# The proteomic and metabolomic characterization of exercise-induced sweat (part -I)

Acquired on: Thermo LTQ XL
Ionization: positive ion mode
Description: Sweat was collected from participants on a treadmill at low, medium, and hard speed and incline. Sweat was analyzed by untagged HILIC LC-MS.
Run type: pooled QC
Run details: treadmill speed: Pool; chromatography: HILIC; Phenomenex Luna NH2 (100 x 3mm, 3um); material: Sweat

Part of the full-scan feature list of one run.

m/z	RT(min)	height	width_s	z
73.076	15.34	9.5e4	1	-
217.104	15.49	9.7e4	1	-
70.065	15.56	1.0e5	2	-
217.104	15.62	1.0e5	3	-
70.065	15.67	1.0e5	1	-
186.878	15.69	1.3e5	1	-
75.100	15.70	9.2e4	2	-
195.123	15.72	1.2e5	2	-
83.060	15.74	1.1e5	1	-
195.122	15.76	1.1e5	7	-
186.867	15.79	1.3e5	2	-
86.096	15.83	1.3e5	13	-
83.060	15.89	1.1e5	1	-
70.065	15.94	9.8e4	1	-
87.092	15.95	8.8e4	2	-
74.060	15.97	1.3e5	4	-
70.065	15.97	1.1e5	2	-
83.060	15.98	1.2e5	4	-
195.123	16.03	1.3e5	4	-
86.096	16.04	1.2e5	4	-
186.858	16.05	1.1e5	1	-
86.096	16.11	1.3e5	13	-
195.122	16.15	1.3e5	5	-
83.060	16.17	1.2e5	4	-
87.091	16.18	1.0e5	1	-
186.884	16.24	1.3e5	1	-
195.123	16.26	1.2e5	3	-
83.060	16.30	1.3e5	1	-
87.092	16.30	1.3e5	1	-
83.060	16.38	1.3e5	2	-
124.087	16.40	1.3e5	3	-
195.123	16.41	1.1e5	4	-
83.060	16.42	1.2e5	1	-
186.858	16.44	1.3e5	2	-
186.880	16.45	1.4e5	2	-
186.883	16.52	1.3e5	2	-
195.123	16.54	8.9e4	3	-
116.070	16.55	1.2e5	4	-
74.060	16.58	1.2e5	10	-
186.871	16.62	1.4e5	4	-
124.086	16.63	1.2e5	4	-
83.060	16.65	1.1e5	4	-
86.096	16.70	1.3e5	9	-
74.060	16.71	1.2e5	4	-
86.096	16.73	1.1e5	3	-
124.087	16.76	1.4e5	4	-
217.104	16.76	1.2e5	1	-
186.871	16.82	1.2e5	1	-
86.096	16.86	1.2e5	6	-
86.096	16.89	1.1e5	1	-
74.060	16.90	1.3e5	18	-
75.099	16.97	8.6e4	2	-
87.092	16.99	9.9e4	4	-
186.879	17.01	1.4e5	1	-
87.092	17.06	8.3e4	2	-
124.087	17.09	1.2e5	6	-
73.076	17.10	1.0e5	2	-
87.091	17.14	1.2e5	4	-
73.076	17.24	9.4e4	3	-
74.060	17.25	1.4e5	10	-
87.092	17.25	9.3e4	4	-
83.060	17.26	8.8e4	3	-
83.060	17.35	1.1e5	1	-
74.060	17.41	1.4e5	6	-
87.091	17.44	1.3e5	4	-
186.866	17.45	1.3e5	1	-
86.096	17.49	1.2e5	6	-
195.122	17.49	1.2e5	1	-
83.060	17.55	9.9e4	4	-
74.060	17.55	1.1e5	5	-
124.087	17.58	1.2e5	5	-
87.091	17.59	9.2e4	2	-
86.096	17.60	1.3e5	4	-
74.060	17.64	1.2e5	4	-
87.092	17.70	8.6e4	1	-
86.096	17.71	1.3e5	6	-
195.121	17.77	9.5e4	2	-
409.151	17.80	8.9e4	2	-
124.086	17.85	1.1e5	1	-
87.091	17.86	7.7e4	1	-
86.096	17.89	1.3e5	7	-
195.123	17.90	1.2e5	2	-
124.086	17.90	1.2e5	2	-
90.055	17.95	1.3e5	4	-
70.065	17.95	9.7e4	2	-
87.091	17.99	9.8e4	1	-
74.060	18.00	1.2e5	9	-
87.091	18.05	1.3e5	3	-
83.060	18.09	1.0e5	2	-
86.096	18.11	1.2e5	11	-
195.124	18.23	7.4e4	2	-
72.081	18.24	8.9e4	3	-
124.087	18.27	9.8e4	3	-
86.096	18.29	1.1e5	1	-
74.060	18.30	1.3e5	7	-
186.855	18.31	1.1e5	2	-
195.122	18.31	9.9e4	2	-
124.087	18.34	1.2e5	3	-
87.091	18.34	1.3e5	7	-
124.087	18.39	1.0e5	2	-
83.060	18.40	1.1e5	2	-
87.091	18.42	1.3e5	1	-
186.878	18.43	1.2e5	2	-
90.055	18.44	1.2e5	7	-
124.087	18.45	9.6e4	2	-
83.061	18.46	8.3e4	1	-
73.076	18.47	9.4e4	2	-
186.881	18.56	1.3e5	2	-
87.091	18.58	1.2e5	4	-
186.865	18.58	1.4e5	3	-
74.060	18.61	1.3e5	10	-
186.893	18.65	1.3e5	1	-
87.091	18.77	1.2e5	10	-
195.123	18.79	1.2e5	1	-
74.060	18.83	1.2e5	2	-
83.060	18.85	8.9e4	1	-
74.060	18.86	1.3e5	5	-
70.065	18.86	6.9e4	2	-
90.055	18.89	1.0e5	3	-
87.092	18.91	1.1e5	3	-
186.874	18.95	1.3e5	1	-
186.877	19.01	1.4e5	2	-
90.055	19.03	1.1e5	5	-
73.076	19.03	8.5e4	1	-
195.124	19.03	7.9e4	1	-
75.099	19.09	9.7e4	3	-
86.096	19.09	1.1e5	2	-
186.876	19.10	1.3e5	2	-
186.853	19.18	1.3e5	2	-
72.080	19.18	8.2e4	2	-
72.080	19.24	9.8e4	2	-
90.055	19.33	1.3e5	10	-
86.096	19.36	1.1e5	2	-
72.081	19.37	9.6e4	2	-
74.060	19.43	1.4e5	9	-
83.060	19.43	7.8e4	3	-
73.076	19.49	1.2e5	2	-
195.122	19.49	1.1e5	2	-
86.096	19.50	1.1e5	4	-
90.055	19.51	1.1e5	2	-
195.121	19.54	1.2e5	1	-
73.075	19.57	8.7e4	1	-
124.086	19.69	1.3e5	6	-
195.121	19.70	9.6e4	3	-
186.869	19.70	1.2e5	1	-
83.060	19.71	1.1e5	1	-
86.096	19.72	1.1e5	3	-
86.096	19.82	1.2e5	3	-
74.060	19.89	1.2e5	4	-
124.086	19.91	1.2e5	5	-
195.123	19.96	1.3e5	3	-
87.091	20.01	1.1e5	2	-
195.123	20.03	9.5e4	1	-
124.087	20.13	1.3e5	5	-
73.076	20.16	1.0e5	1	-
87.091	20.22	1.2e5	2	-
195.122	20.26	1.3e5	2	-
86.096	20.32	1.1e5	1	-
217.104	20.35	8.3e4	2	-
74.060	20.35	1.3e5	2	-
72.081	20.35	9.5e4	2	-
87.091	20.41	1.3e5	7	-
74.060	20.44	1.3e5	7	-
195.122	20.46	1.3e5	3	-
86.096	20.48	1.1e5	4	-
72.081	20.53	9.0e4	2	-
74.060	20.55	1.2e5	2	-
73.076	20.56	7.4e4	2	-
86.096	20.56	1.3e5	3	-
90.055	20.59	8.7e4	3	-
195.123	20.61	8.5e4	2	-
83.060	20.62	1.1e5	1	-
116.070	20.63	1.2e5	4	-
73.076	20.63	9.2e4	2	-
90.055	20.65	1.1e5	1	-
86.096	20.66	1.2e5	10	-
90.055	20.70	1.2e5	2	-
195.122	20.79	1.3e5	2	-
74.060	20.85	1.1e5	2	-
83.060	20.85	1.1e5	2	-
86.096	20.89	1.3e5	5	-
186.891	20.93	1.3e5	1	-
90.055	20.98	1.1e5	3	-
186.869	21.00	1.3e5	4	-
73.076	21.02	9.0e4	1	-
86.096	21.03	1.0e5	3	-
90.055	21.05	1.1e5	4	-
87.091	21.06	1.1e5	4	-
195.123	21.08	8.8e4	2	-
90.055	21.11	9.2e4	3	-
186.880	21.11	1.3e5	1	-
86.096	21.12	1.1e5	2	-
73.076	21.15	8.8e4	1	-
74.060	21.16	1.2e5	11	-
87.091	21.17	1.2e5	3	-
90.055	21.19	1.1e5	1	-
90.054	21.22	1.2e5	3	-
83.060	21.24	9.2e4	1	-
86.096	21.25	9.1e4	1	-
217.104	21.28	1.1e5	1	-
90.055	21.29	1.1e5	3	-
139.119	21.29	1.1e5	1	-
86.096	21.30	1.0e5	1	-
74.060	21.31	1.1e5	7	-
72.081	21.36	9.0e4	2	-
86.096	21.38	1.0e5	2	-
70.065	21.38	8.4e4	1	-
86.096	21.40	1.0e5	3	-
195.123	21.40	1.2e5	1	-
90.055	21.43	1.1e5	4	-
